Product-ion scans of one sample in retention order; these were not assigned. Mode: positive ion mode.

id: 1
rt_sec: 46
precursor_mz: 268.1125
# Peak m/z  rel_int
266.1889  6
244.0232  4
226.0155  3
222.1665  2
221.1698  10
216.0298  4
198.0185  6
153.0609  3
152.0614  33
150.0608  7
148.0804  3
138.0537  7
137.1121  8
137.0506  46
136.0668  100
135.0359  5
130.0920  3
129.1113  3
119.0384  4
110.0757  7
110.0413  4
84.0866  10
END

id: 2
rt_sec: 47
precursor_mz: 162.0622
# Peak m/z  rel_int
162.0600  54
160.0423  5
159.0366  9
144.0527  33
134.0651  60
133.0570  23
132.0491  5
117.0600  19
116.0544  100
115.0495  4
114.1319  6
110.0737  5
107.0534  32
106.0703  22
105.0514  15
104.0553  10
95.0540  6
91.0606  8
89.0437  49
79.0615  10
78.0504  5
77.0442  6
END

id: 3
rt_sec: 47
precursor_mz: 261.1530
# Peak m/z  rel_int
246.0898  22
213.1288  18
199.1100  7
195.1170  16
175.1244  7
170.0895  5
168.1094  6
162.0607  7
156.0764  5
148.0666  18
147.1176  9
130.0906  25
130.0530  20
129.1066  17
128.0774  9
120.0869  5
102.0582  14
87.1026  5
86.1024  100
84.0870  65
84.0510  20
69.0764  8
END

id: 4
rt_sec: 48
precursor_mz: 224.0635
# Peak m/z  rel_int
164.0388  8
163.0628  7
162.0593  100
144.0494  17
134.0647  22
116.0548  13
107.0547  3
106.0704  3
END

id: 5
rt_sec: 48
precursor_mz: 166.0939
# Peak m/z  rel_int
121.0887  7
120.0856  100
107.0539  3
105.0500  12
104.0624  5
103.0593  77
95.0548  5
93.0753  7
91.0597  8
79.0602  5
77.0448  4
END

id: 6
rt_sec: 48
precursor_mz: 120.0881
# Peak m/z  rel_int
120.0862  18
118.0734  6
105.0501  100
104.0609  7
103.0595  100
102.0515  4
95.0551  32
91.0604  43
78.0494  3
77.0441  31
END

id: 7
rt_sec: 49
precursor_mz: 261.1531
# Peak m/z  rel_int
246.0893  17
213.1275  5
195.1181  7
170.0876  4
168.1066  5
166.0740  6
162.0601  5
157.0829  8
156.0732  4
148.0655  27
147.1155  5
145.0812  4
130.0917  14
130.0545  13
129.1075  10
120.0864  5
110.0774  8
102.0600  12
86.1019  100
84.0862  34
84.0500  17
69.0767  5
END

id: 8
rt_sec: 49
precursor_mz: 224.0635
# Peak m/z  rel_int
164.0383  8
163.0627  6
162.0593  100
144.0498  16
134.0648  22
116.0547  12
107.0541  2
106.0699  4
END

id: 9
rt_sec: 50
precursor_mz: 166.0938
# Peak m/z  rel_int
121.0889  7
120.0856  100
119.0773  2
107.0541  2
105.0498  12
104.0626  5
103.0593  77
95.0544  5
93.0754  6
91.0596  8
79.0601  5
77.0446  5
END

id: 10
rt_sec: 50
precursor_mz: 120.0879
# Peak m/z  rel_int
120.0857  17
118.0687  11
106.0481  2
105.0501  71
104.0633  9
103.0597  100
102.0509  14
95.0544  28
93.0754  3
92.0613  2
91.0594  39
78.0473  2
77.0442  29
65.0445  3
END

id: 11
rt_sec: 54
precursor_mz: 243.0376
# Peak m/z  rel_int
238.0049  6
236.0288  7
226.0427  15
225.0334  4
219.9942  5
218.0176  6
208.0335  19
207.0249  5
199.0394  4
190.0210  7
172.0117  4
163.0619  5
162.0598  100
158.0967  3
144.0490  5
134.0650  18
120.0856  11
116.0552  5
110.0769  7
107.0538  3
84.0863  6
70.0714  3
END

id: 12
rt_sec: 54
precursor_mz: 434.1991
# Peak m/z  rel_int
432.2528  10
416.1783  10
393.1826  8
392.1780  19
323.1568  14
306.1361  13
289.1732  9
240.1726  11
201.0735  23
183.1176  8
169.1015  44
166.0897  17
162.0578  13
159.1190  7
159.0644  7
147.1179  17
137.0511  100
130.0925  8
129.1091  7
127.0905  10
120.0838  19
110.0767  17
END

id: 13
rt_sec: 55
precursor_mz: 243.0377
# Peak m/z  rel_int
238.0036  4
236.0276  11
226.0429  14
218.0144  5
208.0340  19
207.0258  4
190.0219  14
185.0433  4
175.1207  4
172.0117  6
163.0620  11
162.0595  100
144.0519  10
134.0646  20
133.0587  3
120.0850  14
116.0542  9
110.0764  3
109.0291  4
86.1020  3
84.0862  6
70.0709  4
END

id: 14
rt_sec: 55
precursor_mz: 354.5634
# Peak m/z  rel_int
280.0155  6
256.0178  14
254.0385  13
243.0319  6
238.0048  22
236.0249  7
230.0436  10
219.9952  13
218.0159  6
208.0480  73
199.0436  25
185.0468  7
166.0896  11
163.0632  16
162.0597  100
152.0761  6
134.0654  10
132.1068  8
120.0860  34
110.0767  10
86.1024  12
84.0876  5
END

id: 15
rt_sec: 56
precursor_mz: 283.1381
# Peak m/z  rel_int
198.0200  3
182.0846  8
177.0580  4
166.0916  4
165.0608  7
162.0591  8
153.0662  5
153.0459  5
152.0609  100
147.1189  3
146.0638  8
136.0810  20
135.0354  13
132.0855  4
123.0985  6
121.0881  3
120.0858  42
110.0744  4
110.0392  5
103.0601  3
84.0870  5
74.0666  4
END

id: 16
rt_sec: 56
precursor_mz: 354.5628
# Peak m/z  rel_int
280.0172  6
256.0175  12
254.0389  13
238.0044  27
236.0295  6
226.0415  6
219.9935  11
218.0149  4
208.0483  90
199.0439  34
190.0243  4
185.0461  11
166.0903  13
163.0624  12
162.0592  100
150.0614  4
136.0825  7
134.0655  8
132.1078  7
120.0850  25
110.0762  10
86.1016  10
END

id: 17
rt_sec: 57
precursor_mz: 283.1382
# Peak m/z  rel_int
221.1305  5
190.0741  5
188.0724  14
182.0813  5
177.0572  5
166.0887  5
165.0585  13
162.0609  13
153.0620  9
153.0453  10
152.0610  100
146.0657  13
142.0897  6
136.0806  28
135.0342  7
130.0920  6
123.0952  14
123.0473  6
120.0856  93
118.0699  5
103.0599  9
84.0857  6
END

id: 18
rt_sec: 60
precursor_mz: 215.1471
# Peak m/z  rel_int
125.0755  6
116.0751  100
116.0515  5
97.0829  4
84.9667  14
84.0871  18
72.0866  39
70.0717  32
END

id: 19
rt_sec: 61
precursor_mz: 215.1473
# Peak m/z  rel_int
130.0880  5
116.0755  100
102.9754  4
86.1009  7
84.9681  9
84.0871  10
72.0875  31
70.0709  30
END

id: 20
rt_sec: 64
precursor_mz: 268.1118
# Peak m/z  rel_int
198.0218  2
176.0199  3
167.0930  2
166.0929  4
153.0637  7
153.0470  7
152.0607  100
149.0124  3
136.0796  2
135.0346  11
130.0942  2
121.0872  9
120.0857  26
110.0398  3
103.0589  2
86.1032  3
END

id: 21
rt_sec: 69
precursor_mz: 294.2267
# Peak m/z  rel_int
277.1951  17
220.1350  5
207.1230  14
206.1216  100
182.0846  6
165.0608  6
162.0632  4
157.0827  5
149.0643  11
147.0479  5
136.0806  20
130.0561  8
123.0487  6
120.0856  22
119.0569  9
110.0735  5
107.0542  38
100.0804  8
86.1033  5
84.0867  13
72.0883  6
END

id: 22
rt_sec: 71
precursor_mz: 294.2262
# Peak m/z  rel_int
278.1932  3
277.1946  16
223.1460  4
207.1232  15
206.1212  100
206.0776  4
158.0937  3
149.0621  11
149.0265  6
147.1176  4
136.0785  4
130.0908  4
129.1080  5
120.0849  28
114.0685  3
112.1142  4
108.0614  4
107.0543  36
103.0564  4
84.0870  8
84.0504  6
72.0873  15
END

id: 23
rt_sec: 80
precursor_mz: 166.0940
# Peak m/z  rel_int
146.0671  6
145.0573  6
121.0884  5
120.0855  100
119.0791  5
105.0527  8
104.0616  6
103.0592  62
102.9754  4
95.0543  7
91.0595  9
84.9642  14
79.0588  4
END

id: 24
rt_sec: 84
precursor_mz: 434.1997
# Peak m/z  rel_int
417.1692  9
416.1814  20
393.1851  10
392.1801  40
375.1648  9
374.1714  14
323.1602  33
306.1321  17
304.1174  10
289.1725  16
272.1466  19
257.2006  19
240.1737  17
235.0600  14
202.0755  13
201.0730  75
183.1172  9
169.1017  100
159.0622  17
151.0911  8
127.0914  35
112.0439  9
END

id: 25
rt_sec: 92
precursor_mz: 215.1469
# Peak m/z  rel_int
117.0777  3
116.0756  100
91.0598  4
84.9665  8
72.0859  34
70.0729  28
END

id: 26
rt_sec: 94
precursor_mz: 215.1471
# Peak m/z  rel_int
120.0872  6
117.0787  6
116.0759  100
110.0779  4
84.9649  12
84.0852  8
72.0870  32
70.0719  36
END

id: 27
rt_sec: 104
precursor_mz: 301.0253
# Peak m/z  rel_int
223.0597  15
222.0668  7
222.0086  4
221.0633  55
219.0443  5
215.1409  9
206.0358  5
187.0983  14
186.0941  100
185.0872  35
184.0797  5
175.1212  7
157.1047  5
141.0685  4
138.0954  4
130.0903  6
127.0532  6
108.0728  20
88.0460  7
86.1022  5
84.0879  6
END

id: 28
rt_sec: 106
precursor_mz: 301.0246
# Peak m/z  rel_int
223.0565  11
221.0642  44
219.0475  7
215.1430  6
206.0367  5
204.0359  9
201.1264  4
187.0972  8
186.0941  100
185.0860  34
169.0639  5
160.0848  5
158.0762  4
146.0631  6
130.0914  5
129.1032  4
108.0745  21
107.0655  10
86.1015  9
84.0875  11
70.0714  7
END

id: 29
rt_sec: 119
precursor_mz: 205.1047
# Peak m/z  rel_int
188.0755  15
170.0639  20
162.0582  7
160.1009  4
160.0771  3
159.0966  16
159.0755  4
155.0668  4
147.0696  9
146.0646  100
144.0853  46
144.0489  4
143.0785  42
142.0702  26
132.0858  28
131.0743  5
130.0693  17
119.0732  5
118.0702  93
117.0629  15
115.0584  11
91.0591  3
END

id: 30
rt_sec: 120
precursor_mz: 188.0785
# Peak m/z  rel_int
188.0747  6
170.0643  17
155.0638  11
146.0647  36
145.0896  6
145.0736  3
144.0842  43
144.0483  3
143.0778  97
142.0696  28
132.0853  5
130.0712  4
127.0588  3
119.0728  7
118.9707  4
118.0700  100
117.0633  17
116.0578  4
115.0591  34
113.9680  5
91.0600  27
84.0877  7
END

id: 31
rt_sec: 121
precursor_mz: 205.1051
# Peak m/z  rel_int
188.0748  15
170.0637  17
162.0590  3
160.0813  3
159.0958  17
155.0658  4
147.0676  6
146.0645  100
145.0887  2
144.0850  46
144.0506  3
143.0776  48
142.0702  22
132.0855  28
130.0698  15
119.0723  5
118.0698  85
117.0721  8
117.0639  9
116.0623  4
115.0593  14
91.0596  8
END

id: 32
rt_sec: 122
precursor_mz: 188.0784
# Peak m/z  rel_int
170.0638  9
155.0651  4
147.0680  4
146.0651  37
144.0850  27
143.0773  88
142.0695  29
128.0548  2
119.0715  4
118.9726  2
118.0697  100
117.0641  19
116.0624  8
115.0590  36
91.0597  17
86.1019  3
84.0863  2
END

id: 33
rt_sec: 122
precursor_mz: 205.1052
# Peak m/z  rel_int
188.0750  18
170.0645  16
162.0592  2
160.0810  3
159.0960  16
155.0653  5
147.0679  6
146.0645  100
145.0889  4
144.0848  48
144.0513  2
143.0777  51
142.0694  24
132.0852  36
130.0697  20
119.0729  6
118.0700  92
117.0632  17
116.0613  3
115.0589  20
91.0597  6
END

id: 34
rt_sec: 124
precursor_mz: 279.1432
# Peak m/z  rel_int
186.9403  5
168.9315  5
158.0157  5
148.0804  5
147.0466  5
137.0851  11
136.0805  100
134.0629  5
120.0857  10
119.0544  30
118.0715  4
116.0758  32
110.0764  6
107.0562  7
91.0609  26
86.1016  6
84.0849  6
70.0730  8
END

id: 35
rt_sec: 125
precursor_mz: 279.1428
# Peak m/z  rel_int
204.9496  5
186.9403  3
137.0838  5
136.0807  100
134.0630  5
131.0107  3
120.0851  4
119.0541  18
116.0755  28
114.0588  4
92.0638  4
91.0599  12
84.9660  4
84.0863  6
72.0879  3
70.0712  12
END

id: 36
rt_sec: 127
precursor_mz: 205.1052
# Peak m/z  rel_int
188.0755  17
170.0645  19
160.0803  3
159.0963  19
155.0650  4
147.0680  6
146.0647  100
145.0882  4
144.0851  51
143.0774  50
142.0697  22
132.0858  33
130.0698  19
119.0735  7
118.0699  100
117.0631  15
116.0627  3
115.0590  21
91.0593  8
END

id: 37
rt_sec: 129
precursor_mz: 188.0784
# Peak m/z  rel_int
170.0653  8
155.0654  5
146.0648  37
144.0844  33
143.0773  94
142.0698  31
141.0635  2
140.0535  2
132.0853  2
119.0729  7
118.0700  100
117.0636  18
116.0647  9
115.0591  40
91.0599  21
END

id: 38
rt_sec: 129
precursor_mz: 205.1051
# Peak m/z  rel_int
188.0747  17
170.0646  17
160.0803  5
159.0965  18
155.0648  5
147.0678  7
146.0647  100
145.0890  4
144.0852  45
143.0775  51
142.0696  21
133.0891  2
132.0855  31
131.0755  3
130.0702  19
119.0733  6
118.0701  96
117.0635  12
116.0623  2
115.0590  17
91.0595  7
END

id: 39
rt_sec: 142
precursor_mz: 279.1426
# Peak m/z  rel_int
231.0246  2
175.1210  2
166.0913  2
137.0844  8
136.0804  100
130.0924  2
123.0824  4
121.0343  3
120.0854  7
120.0578  3
119.0545  18
118.0909  10
116.0753  28
114.0589  3
110.0773  4
103.0591  2
100.0807  9
92.0614  2
91.0598  17
84.0860  2
72.0864  2
70.0724  5
END

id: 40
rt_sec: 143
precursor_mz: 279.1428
# Peak m/z  rel_int
137.0839  8
136.0801  100
123.0841  3
120.0856  10
119.0538  21
118.0906  8
116.0753  21
110.0754  3
100.0807  10
91.0593  20
72.0866  2
70.0698  4
END

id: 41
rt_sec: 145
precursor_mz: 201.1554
# Peak m/z  rel_int
188.0758  7
176.9862  12
175.1228  45
170.0637  11
160.0813  6
158.0979  14
146.0639  59
144.0858  40
143.0775  43
142.0704  30
132.0847  28
130.1039  15
130.0704  22
118.0705  100
117.0620  21
116.0748  20
115.0577  23
110.0746  9
91.0591  12
86.1020  50
70.0718  20
69.0776  7
END

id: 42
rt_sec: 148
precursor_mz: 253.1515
# Peak m/z  rel_int
244.1705  14
175.1235  12
172.0814  4
170.0643  4
158.0980  7
148.1159  20
147.1158  12
146.1017  5
136.0809  9
132.0850  4
130.0913  19
130.0695  7
129.1056  7
121.0872  6
120.0855  100
119.0531  5
110.0762  7
103.0595  22
91.0570  4
86.1023  7
84.0860  17
70.0718  18
END

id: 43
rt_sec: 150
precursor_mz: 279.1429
# Peak m/z  rel_int
137.0835  7
136.0805  100
123.0843  4
120.0854  7
119.0542  19
118.0706  3
116.0756  26
110.0759  3
91.0600  20
70.0721  6
END

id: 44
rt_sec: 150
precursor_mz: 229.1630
# Peak m/z  rel_int
175.1233  13
166.0625  5
163.9447  5
163.0896  5
147.1172  9
145.0793  5
142.1257  5
130.0929  19
129.1053  5
117.0803  5
116.0757  100
110.0754  31
87.1036  5
86.1018  59
84.0875  30
72.0873  12
70.0716  33
END

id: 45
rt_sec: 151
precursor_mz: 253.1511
# Peak m/z  rel_int
244.1681  11
195.0805  6
175.1250  12
170.0664  6
158.0998  6
148.1144  16
147.1170  18
137.0636  12
136.0805  24
130.0914  18
130.0692  12
129.1074  7
121.0872  7
120.0853  100
119.0536  8
110.0763  16
103.0588  21
91.0583  8
86.1020  13
84.0864  35
72.0876  7
70.0704  13
END

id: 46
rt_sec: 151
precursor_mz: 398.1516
# Peak m/z  rel_int
381.1406  4
380.1321  22
269.0849  5
268.0813  62
259.1120  5
251.1405  5
239.0538  5
197.0473  16
184.0990  6
175.1242  4
151.9882  54
149.0787  28
149.0603  6
148.0658  7
147.0630  100
147.0269  5
142.0912  9
136.0810  6
130.0929  5
130.0380  8
129.1071  6
118.0379  23
END

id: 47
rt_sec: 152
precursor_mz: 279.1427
# Peak m/z  rel_int
137.0840  8
136.0805  100
120.0859  3
119.0539  18
118.0706  2
116.0754  25
91.0595  17
70.0714  7
END

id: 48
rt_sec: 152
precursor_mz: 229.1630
# Peak m/z  rel_int
182.1209  4
175.1250  7
152.0910  4
149.0728  3
138.0929  2
129.1087  3
121.0804  3
120.0836  5
117.0784  4
116.0757  100
110.0765  18
103.0617  3
87.1064  2
86.1024  100
84.0866  18
83.0567  2
72.0869  3
71.0739  3
70.0712  50
69.0762  5
END

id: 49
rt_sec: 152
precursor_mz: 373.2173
# Peak m/z  rel_int
281.1160  7
243.1360  7
216.1463  9
216.1022  13
215.1426  100
209.0596  9
199.0756  10
197.1333  10
181.0643  10
167.0860  9
157.1017  8
157.0654  13
153.0695  6
139.0540  9
136.0439  6
132.1064  8
131.0869  12
113.0770  6
102.0605  13
86.1024  11
84.0498  14
70.0717  19
END

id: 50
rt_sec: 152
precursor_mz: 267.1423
# Peak m/z  rel_int
187.1117  7
175.1272  10
170.0622  6
166.0909  20
156.0822  21
136.0811  27
132.0870  7
130.0909  17
130.0733  6
129.1037  9
121.0864  9
120.0854  100
110.0761  38
107.0555  9
103.0589  8
92.0634  5
91.0600  10
86.1008  7
84.0868  21
84.0514  8
74.0662  19
70.0714  8
END

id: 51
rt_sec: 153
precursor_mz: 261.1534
# Peak m/z  rel_int
244.1214  10
198.1167  30
189.1270  12
175.1241  8
170.1223  8
152.1116  9
146.0654  9
144.0861  6
143.1236  20
142.0553  11
136.0791  6
132.1066  55
132.0863  7
130.0547  28
129.1079  8
120.0852  10
114.0603  6
110.0752  8
86.1018  100
84.0862  16
84.0503  85
70.0718  9
END

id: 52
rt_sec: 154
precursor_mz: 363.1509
# Peak m/z  rel_int
305.0965  14
304.0959  100
279.1208  5
278.1172  42
261.1084  5
260.1075  29
233.0938  3
232.1124  4
176.0751  5
150.0598  5
147.1162  4
141.0701  4
136.0791  5
130.0906  5
129.1084  4
120.0849  6
113.0767  5
111.0607  3
110.0768  8
86.1015  6
86.0407  16
70.0713  3
END

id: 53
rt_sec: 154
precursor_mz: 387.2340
# Peak m/z  rel_int
218.1244  13
217.1226  100
215.1411  21
212.1020  5
199.1130  5
187.1098  5
175.1235  8
171.1168  10
158.0981  7
147.1161  8
143.1230  27
132.1053  5
130.0894  8
130.0546  5
129.1069  7
110.0748  13
102.0600  7
86.1028  6
84.0858  7
84.0501  5
72.0876  11
70.0718  22
END

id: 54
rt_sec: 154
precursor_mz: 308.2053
# Peak m/z  rel_int
266.1905  46
264.2103  77
262.1967  11
257.0374  13
239.0262  11
222.2023  8
221.1683  43
220.1841  9
175.1205  12
163.1261  8
147.1169  19
137.1118  100
136.0800  18
130.0903  16
129.1074  16
121.0348  9
120.0864  19
110.0773  26
86.1024  21
84.0865  31
84.0505  19
72.0876  8
END

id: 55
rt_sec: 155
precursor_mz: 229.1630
# Peak m/z  rel_int
117.0782  3
116.0755  100
110.0762  6
87.1046  2
86.1021  72
84.0862  4
70.0717  34
69.0762  6
END

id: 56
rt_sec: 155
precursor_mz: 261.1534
# Peak m/z  rel_int
244.1178  11
198.1160  28
175.1231  11
170.0632  11
169.0892  11
159.0953  20
152.1109  11
146.0643  11
144.0863  12
143.1226  27
142.0552  27
132.1064  68
132.0851  15
130.0915  15
130.0541  24
120.0854  23
116.0747  11
110.0772  13
86.1017  97
85.0538  11
84.0866  20
84.0503  100
END

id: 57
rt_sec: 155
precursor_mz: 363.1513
# Peak m/z  rel_int
305.0999  13
304.0954  100
279.1166  7
278.1169  43
261.1085  4
260.1058  35
233.0976  4
232.1123  6
231.0798  6
176.0761  5
167.1116  6
150.0580  6
144.0861  4
136.0815  5
130.0911  6
129.1063  7
120.0856  6
113.0746  4
110.0762  11
86.1012  10
86.0408  12
84.0878  8
END

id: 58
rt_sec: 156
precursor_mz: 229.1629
# Peak m/z  rel_int
117.0777  4
116.0755  100
87.1048  3
86.1022  65
84.0862  3
70.0718  25
69.0770  6
END

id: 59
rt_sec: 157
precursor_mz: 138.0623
# Peak m/z  rel_int
138.0599  100
136.0438  3
124.0441  8
109.0550  2
108.0504  12
106.0337  2
96.0488  34
93.0612  3
91.0584  3
80.0551  4
79.0476  24
78.0396  31
END

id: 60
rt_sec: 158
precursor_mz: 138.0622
# Peak m/z  rel_int
138.0598  100
136.0449  3
124.0446  13
111.0377  4
108.0494  12
106.0345  3
97.0519  3
96.0499  32
80.0552  3
79.0481  27
78.0399  36
END

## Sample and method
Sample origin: Mus musculus
Instrument: impact
This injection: health: healthy; infection phase: post; method: LC-MS C18 positive ESI, maXis Impact; treatment: uninfected control; latitude and longitude as deposited: 32.84 N, 117.26 W; time: day 7 post-infection; material: feces; extract: 50% methanol
